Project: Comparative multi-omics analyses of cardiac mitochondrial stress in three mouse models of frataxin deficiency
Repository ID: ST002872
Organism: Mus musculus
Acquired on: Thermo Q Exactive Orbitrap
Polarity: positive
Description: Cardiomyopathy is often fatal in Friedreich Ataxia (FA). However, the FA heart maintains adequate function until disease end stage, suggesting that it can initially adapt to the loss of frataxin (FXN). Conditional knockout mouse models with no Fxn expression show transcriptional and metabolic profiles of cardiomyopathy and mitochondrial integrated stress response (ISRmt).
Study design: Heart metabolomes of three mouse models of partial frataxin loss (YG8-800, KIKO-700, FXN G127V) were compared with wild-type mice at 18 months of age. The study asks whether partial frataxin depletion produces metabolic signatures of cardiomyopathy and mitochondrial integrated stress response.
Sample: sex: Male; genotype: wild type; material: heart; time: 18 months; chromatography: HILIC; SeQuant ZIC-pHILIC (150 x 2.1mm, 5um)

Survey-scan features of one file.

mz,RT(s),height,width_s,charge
339.133,488,3.8e4,12,-
291.062,488,3.7e4,9,-
145.134,488,3.2e4,69,-
235.039,488,3.2e4,15,-
252.016,489,2.5e5,22,-
166.108,489,2.2e5,16,-
84.081,489,1.0e5,37,-
252.066,489,6.5e4,20,-
312.024,489,2.7e4,10,-
190.108,490,8.6e4,71,-
230.033,491,6.3e4,20,-
398.989,491,6.2e4,20,-
238.035,491,3.2e4,20,-
429.000,491,2.9e4,16,-
210.112,491,2.7e4,20,-
217.119,492,5.9e4,15,-
234.133,492,3.7e4,23,-
186.149,492,2.7e4,15,-
187.108,494,1.6e5,15,-
135.003,494,1.4e5,23,-
311.040,494,5.3e4,20,-
174.076,494,3.5e4,53,-
140.082,495,6.2e4,80,-
213.123,495,5.1e4,70,-
172.133,495,4.8e4,46,-
216.227,495,3.3e4,61,-
185.067,495,3.1e4,9,-
833.240,495,3.0e4,7,-
222.066,495,2.9e4,15,-
194.118,496,3.1e5,51,-
94.065,496,2.4e5,23,-
216.123,496,2.1e5,14,1
215.139,496,1.8e5,15,-
143.082,496,1.7e5,21,-
131.082,496,1.3e5,97,-
192.123,496,1.3e5,14,-
182.118,496,9.8e4,45,-
103.087,496,7.1e4,66,-
212.128,496,5.9e4,28,-
201.124,496,5.6e4,72,-
